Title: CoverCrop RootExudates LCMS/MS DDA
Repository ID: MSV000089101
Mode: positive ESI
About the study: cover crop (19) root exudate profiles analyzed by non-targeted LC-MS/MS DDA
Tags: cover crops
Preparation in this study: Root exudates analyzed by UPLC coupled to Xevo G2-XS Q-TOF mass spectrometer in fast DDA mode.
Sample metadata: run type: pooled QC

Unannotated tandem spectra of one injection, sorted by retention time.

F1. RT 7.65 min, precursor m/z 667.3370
227.097;7.0
240.143;7.0
243.157;7.3
249.155;15.7
269.142;7.6
305.157;9.3
319.203;13.5
345.166;7.3
403.219;16.8
410.066;14.6
433.133;10.1
456.138;7.9
496.148;7.6
496.246;12.6
514.205;11.8
525.979;8.7
535.477;12.6
548.155;10.1
549.299;7.9
561.227;8.1
572.247;15.4
603.602;9.3
621.201;7.3
621.266;12.3
627.112;7.3
645.413;16.0
649.829;8.4
667.345;100.0

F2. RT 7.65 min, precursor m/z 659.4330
59.050;82.2
107.084;26.9
117.090;91.3
133.082;32.7
171.070;26.0
175.129;36.5
175.139;31.7
207.067;23.1
235.148;61.5
263.097;28.8
295.199;24.0
297.045;52.9
300.203;24.0
409.115;47.1
456.104;27.9
481.864;26.9
482.049;31.7
485.192;26.9
497.114;28.8
538.163;100.0
555.486;24.0
573.333;24.0
614.838;52.9
619.365;31.7
636.241;54.8
641.914;27.9
642.401;25.0
652.331;38.5

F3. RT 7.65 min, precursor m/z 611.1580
120.085;25.2
175.154;30.7
177.115;23.1
203.080;41.9
265.102;100.0
265.113;32.1
266.113;58.7
296.697;19.6
355.190;22.3
387.118;30.7
387.222;27.9
390.184;19.6
395.118;19.6
396.078;30.0
402.181;31.4
424.206;33.5
437.206;50.3
447.214;21.7
453.110;49.7
453.127;60.7
471.169;99.2
479.425;25.8
507.312;41.9
516.912;23.7
568.166;25.2
581.823;24.4
582.316;35.6
608.777;27.9

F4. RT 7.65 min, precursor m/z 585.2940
114.096;32.9
133.113;80.9
153.077;84.7
157.107;75.9
173.138;32.9
193.047;54.4
207.061;46.8
210.148;43.0
215.027;53.1
221.120;41.7
266.102;45.5
304.240;98.6
406.191;79.6
407.247;40.5
421.160;35.4
439.210;35.4
466.186;64.5
485.221;50.6
502.208;34.1
506.602;45.5
515.258;43.0
529.149;45.5
529.194;50.6
544.282;51.8
545.151;100.0
545.259;37.9
546.759;35.4
575.505;46.8

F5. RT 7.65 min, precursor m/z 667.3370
225.074;45.5
227.100;56.8
266.106;38.6
268.130;43.2
284.228;28.4
315.139;54.5
323.133;89.8
329.673;60.2
372.217;86.4
411.672;35.2
423.229;42.0
433.215;30.7
448.369;100.0
451.105;52.3
463.183;90.9
466.371;45.5
471.745;73.9
511.148;31.8
527.131;43.2
544.146;36.4
553.206;40.9
581.257;30.7
604.682;48.9
609.244;36.4
630.218;39.8
640.365;48.9
651.355;43.2
658.849;29.5

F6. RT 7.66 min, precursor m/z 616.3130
145.017;74.0
147.011;59.8
149.026;61.7
167.123;39.3
170.088;36.2
189.060;62.9
209.157;69.2
237.164;40.9
265.108;100.0
265.116;99.5
273.203;55.1
282.090;59.8
349.114;47.2
366.034;37.8
379.996;36.2
382.676;34.6
419.128;34.6
450.186;69.2
454.229;61.4
479.120;37.8
517.139;42.5
521.187;37.8
548.589;81.8
555.405;55.1
560.344;67.6
562.275;40.9
575.280;40.9
581.342;45.6

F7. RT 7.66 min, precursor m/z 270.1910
81.070;20.5
131.020;29.3
131.085;54.3
135.114;26.4
135.120;24.2
143.084;17.6
159.117;34.5
160.017;17.6
171.108;52.4
175.139;26.4
181.096;22.0
185.117;44.4
185.123;18.3
186.124;62.4
188.997;75.6
191.009;19.8
198.108;19.8
198.129;25.7
199.136;100.0
211.156;49.1
212.151;41.1
213.150;46.9
214.160;42.6
229.162;51.4
231.998;20.5
252.169;60.2
253.169;74.1
256.219;30.1

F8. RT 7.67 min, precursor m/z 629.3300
131.096;37.3
197.817;37.3
207.063;65.7
225.189;56.7
241.126;44.8
270.205;100.0
285.100;35.8
294.208;49.3
313.133;35.8
319.250;50.8
351.164;56.7
387.244;58.2
419.137;35.8
425.716;40.3
438.135;55.2
453.272;41.8
463.245;49.3
471.747;37.3
486.117;35.8
492.102;76.1
494.436;44.8
498.246;41.8
546.970;44.8
569.204;49.3
583.131;46.3
584.313;55.2
601.436;38.8
611.346;67.2

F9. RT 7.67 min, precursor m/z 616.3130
131.086;30.2
158.198;29.1
171.064;29.1
205.079;36.0
207.072;41.9
237.087;32.6
261.025;31.4
265.116;47.7
278.218;29.1
279.092;32.6
302.112;32.6
303.095;47.7
305.142;43.0
329.199;47.7
343.160;31.4
371.160;74.4
383.138;53.5
403.087;100.0
429.197;81.4
453.118;54.6
456.999;51.1
518.280;36.0
544.193;31.4
551.938;33.7
559.123;30.2
582.847;70.9
593.292;41.9
598.770;39.5

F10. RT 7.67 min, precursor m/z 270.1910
67.058;20.5
131.087;62.4
133.096;20.4
133.102;36.3
155.036;23.0
156.077;21.3
165.064;19.7
170.095;27.1
172.091;31.2
172.101;19.7
185.115;100.0
185.124;27.1
186.118;38.6
198.127;32.9
199.132;55.8
199.864;22.2
200.142;50.1
200.155;43.5
204.164;22.2
212.146;25.5
213.057;23.0
214.068;35.3
214.165;70.1
227.181;23.0
252.170;44.3
254.110;23.0
255.130;29.5
255.192;30.4

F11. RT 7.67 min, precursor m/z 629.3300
99.076;8.4
118.073;7.6
148.084;7.8
162.017;5.0
162.061;5.2
185.139;10.1
209.124;5.7
251.144;4.8
327.091;5.7
343.172;6.5
345.202;5.0
381.189;6.5
389.087;4.8
392.169;5.9
403.126;6.3
413.133;12.8
450.130;6.1
483.318;11.3
530.207;5.7
537.777;5.2
539.774;8.0
546.953;5.5
549.336;6.9
571.794;5.0
583.294;4.8
612.395;5.0
622.951;5.2
629.330;100.0

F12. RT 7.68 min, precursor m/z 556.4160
122.063;60.3
177.054;60.3
195.109;47.6
208.073;44.4
209.084;42.9
217.202;38.1
238.139;39.7
275.204;39.7
351.108;39.7
351.995;39.7
372.073;49.2
415.763;100.0
426.162;38.1
438.137;52.4
442.816;38.1
453.092;50.8
461.272;47.6
465.979;100.0
480.172;47.6
481.179;55.6
482.933;57.1
497.235;39.7
503.695;58.7
508.224;41.3
516.133;39.7
522.319;66.7
523.178;41.3
528.269;76.2

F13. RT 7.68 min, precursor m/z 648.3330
107.083;39.4
207.064;39.4
207.080;80.4
237.187;42.6
258.047;39.4
265.106;47.5
265.129;41.0
302.082;60.7
313.241;59.0
328.224;45.9
345.145;41.0
397.081;41.0
421.222;49.2
488.229;77.1
507.763;39.4
511.183;83.6
517.297;41.0
525.198;72.2
546.303;41.0
567.243;47.5
618.654;42.6
619.292;100.0
619.325;47.5
620.197;41.0
631.317;47.5
631.346;82.0
640.325;47.5
645.638;45.9

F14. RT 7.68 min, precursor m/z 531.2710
73.031;41.4
95.083;48.3
113.076;53.4
133.089;46.6
142.088;43.1
149.117;62.1
207.074;100.0
267.112;58.6
281.107;50.0
303.110;46.6
318.145;43.1
357.271;46.6
366.825;43.1
367.134;77.6
378.163;53.4
381.296;44.8
384.878;63.8
386.698;62.1
388.096;50.0
401.177;58.6
425.225;58.6
442.251;50.0
443.268;43.1
449.137;91.4
464.549;56.9
514.189;58.6
514.302;72.4
515.119;48.3

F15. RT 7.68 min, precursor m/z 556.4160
112.109;39.4
166.130;75.8
202.061;42.4
207.067;39.4
235.135;60.6
247.181;68.2
254.114;50.0
279.094;62.1
311.015;66.6
341.213;39.4
367.225;42.4
389.128;50.0
392.203;60.6
418.167;50.0
422.015;56.0
431.272;60.6
470.323;71.2
483.296;42.4
488.856;42.4
497.282;51.5
508.268;40.9
511.237;47.0
527.142;47.0
528.774;54.5
539.262;73.2
539.285;100.0
539.381;42.4
540.293;43.9

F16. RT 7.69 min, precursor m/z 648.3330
73.939;72.7
125.065;66.0
166.091;54.6
173.138;54.6
178.171;100.0
218.097;50.0
267.229;54.6
281.180;52.3
285.188;77.3
301.217;59.1
301.262;77.3
303.098;63.7
321.173;59.1
325.139;52.3
364.152;52.3
386.208;81.9
430.218;59.1
440.728;79.6
445.159;75.0
486.176;63.7
491.225;54.6
526.396;79.6
569.311;52.3
588.104;56.8
603.243;95.5
609.321;63.7
627.886;61.4
631.325;93.3

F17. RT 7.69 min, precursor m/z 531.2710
101.061;15.7
102.062;25.3
109.076;14.5
140.070;18.1
173.102;16.9
204.134;14.5
205.099;16.3
207.064;29.5
212.210;15.1
240.105;20.5
325.041;28.9
373.444;15.1
375.094;15.1
407.292;28.3
408.977;30.7
446.197;15.1
447.455;30.1
449.130;33.7
459.980;16.9
497.136;24.1
502.376;22.3
502.743;18.7
504.799;14.5
513.262;15.1
514.340;21.7
519.278;15.1
522.262;16.9
531.271;100.0

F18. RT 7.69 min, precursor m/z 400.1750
155.125;20.5
157.041;21.3
170.120;23.6
192.179;17.3
211.061;100.0
215.146;22.8
221.177;23.6
228.029;18.9
229.940;20.5
232.083;18.1
252.118;22.0
253.052;31.5
262.002;44.9
277.160;23.6
282.141;18.9
284.113;35.9
284.121;18.7
297.133;21.3
302.198;19.7
310.237;24.4
327.144;54.3
338.291;19.7
343.128;19.7
343.201;18.9
354.328;26.8
355.209;40.2
359.226;23.6
383.294;23.6

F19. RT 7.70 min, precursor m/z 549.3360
112.113;18.6
130.048;44.1
179.104;17.8
191.155;28.8
196.138;22.0
208.064;20.3
226.096;19.5
253.100;25.4
263.157;28.0
288.171;18.6
303.228;17.8
357.091;20.3
361.808;19.5
375.709;25.4
438.143;20.3
440.050;31.4
448.213;20.3
449.329;24.6
466.225;23.7
478.330;22.9
481.313;17.8
488.441;20.3
509.182;100.0
532.284;25.4
533.184;18.6
534.636;21.2
535.058;31.4
540.722;51.7

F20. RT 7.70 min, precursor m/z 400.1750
114.094;38.4
117.081;81.5
119.080;36.9
119.087;93.2
139.034;30.8
144.100;36.9
145.073;76.9
163.095;84.6
171.032;38.4
208.075;69.2
219.094;61.5
254.060;53.8
258.071;38.4
259.108;70.8
281.110;36.9
281.139;38.4
283.126;43.1
284.120;60.0
291.161;36.9
298.140;43.1
319.268;44.6
344.141;100.0
347.142;40.0
359.182;41.5
360.094;33.8
380.929;38.4
383.163;32.3
383.197;32.3

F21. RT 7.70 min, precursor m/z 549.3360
83.052;59.4
140.073;43.5
165.089;29.0
170.104;100.0
185.144;42.0
195.146;46.4
201.095;73.9
208.062;29.0
217.111;33.3
236.128;31.9
266.119;47.8
288.221;30.4
388.161;73.9
393.205;30.4
422.325;58.0
430.213;31.9
445.149;47.8
465.247;44.9
469.097;30.4
472.112;31.9
491.230;42.0
507.284;60.9
514.271;39.1
520.196;39.1
526.823;34.8
535.318;34.8
536.960;39.1
541.758;30.4

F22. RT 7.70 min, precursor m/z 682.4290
135.081;18.3
150.064;29.0
207.082;19.9
213.115;19.9
217.133;23.7
281.179;28.3
327.083;24.4
328.088;38.9
397.322;78.6
401.180;18.3
413.134;100.0
413.236;18.3
451.291;21.4
515.247;30.5
518.267;25.2
527.244;18.3
547.279;24.4
548.309;39.7
559.267;23.7
594.720;18.3
601.216;33.6
608.859;35.9
613.320;28.3
613.712;18.3
624.306;22.1
638.317;50.4
642.251;30.5
642.278;28.3

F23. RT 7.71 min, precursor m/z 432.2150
120.065;14.2
127.071;5.0
199.153;5.0
201.141;6.0
227.150;7.5
250.169;5.6
253.045;12.0
253.059;16.6
253.071;6.7
267.174;6.8
267.182;4.9
271.179;5.4
283.081;5.8
285.088;6.2
285.182;12.0
285.194;7.8
286.194;5.4
301.111;5.0
313.080;56.7
314.086;8.7
317.116;8.8
340.041;7.2
345.102;6.7
391.090;14.9
391.108;100.0
392.113;34.7
399.064;5.2
414.227;14.6

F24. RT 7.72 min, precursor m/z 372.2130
105.035;85.5
111.124;27.8
122.061;43.3
126.027;23.3
139.058;100.0
149.032;24.4
149.101;28.9
159.079;24.4
167.117;26.7
174.095;42.2
195.135;31.1
198.092;45.5
202.095;60.0
211.130;37.8
215.144;42.2
253.052;58.9
255.111;31.1
255.218;73.3
285.078;26.7
286.185;32.2
287.094;27.8
290.190;36.7
330.148;27.8
331.133;78.9
331.164;30.0
331.208;41.1
352.112;38.9
356.213;26.7

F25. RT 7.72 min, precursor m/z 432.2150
109.108;4.6
125.103;3.9
127.081;7.1
171.115;5.1
175.155;5.6
193.125;6.4
209.051;5.4
209.066;4.6
228.146;5.0
245.040;5.9
253.054;19.4
267.174;13.8
267.184;9.1
283.071;12.8
285.185;9.7
286.188;5.6
313.074;38.9
313.178;5.3
313.189;7.8
314.084;4.8
344.199;7.0
363.068;5.2
368.221;7.6
389.246;5.7
391.110;100.0
392.112;30.3
414.231;7.1
415.231;15.8

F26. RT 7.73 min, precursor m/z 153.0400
71.990;7.2
77.042;12.0
78.051;5.0
102.052;7.7
106.066;3.9
115.037;3.5
115.063;6.6
125.037;3.5
125.048;17.4
126.045;14.4
126.957;10.4
127.048;14.6
127.058;13.8
127.064;7.7
128.062;34.9
128.070;9.3
149.169;4.1
150.046;4.8
151.052;26.8
151.059;100.0

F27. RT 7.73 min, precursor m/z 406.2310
100.109;79.4
100.117;96.8
153.059;22.1
161.137;25.2
173.106;29.8
174.037;31.3
204.146;44.3
218.079;23.7
257.857;30.5
261.030;25.2
263.118;24.4
285.054;57.3
286.941;25.2
289.173;25.2
290.022;26.0
290.041;44.3
300.059;22.1
306.245;21.4
313.230;23.7
317.086;29.8
324.207;25.2
328.062;28.3
328.286;100.0
359.322;21.4
361.088;33.6
365.120;21.4
389.238;32.1
406.228;41.9

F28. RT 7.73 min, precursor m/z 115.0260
61.015;16.6
62.011;9.6
64.027;10.0
73.017;15.8
75.012;47.9
86.015;9.6
89.035;32.1
89.042;100.0

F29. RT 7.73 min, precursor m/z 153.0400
67.056;26.2
70.991;6.6
77.035;5.4
84.047;6.3
93.059;6.0
102.053;6.3
108.080;6.0
126.046;5.4
126.957;6.0
127.051;37.9
127.059;19.1
128.061;17.0
135.097;6.6
136.110;8.9
150.037;5.7
151.054;100.0
153.040;5.4

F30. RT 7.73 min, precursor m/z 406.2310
100.111;95.9
100.119;47.9
105.040;18.8
126.130;25.8
158.001;21.1
162.979;20.3
187.025;19.5
207.073;41.4
225.019;34.4
232.992;19.5
233.155;18.8
235.013;21.1
265.074;21.1
266.139;100.0
270.106;22.7
285.049;20.3
286.988;24.2
293.189;28.9
301.061;21.9
312.139;25.8
324.150;40.6
324.904;21.9
329.062;43.8
347.079;19.5
349.154;19.5
361.067;24.2
366.172;30.4
406.229;31.8
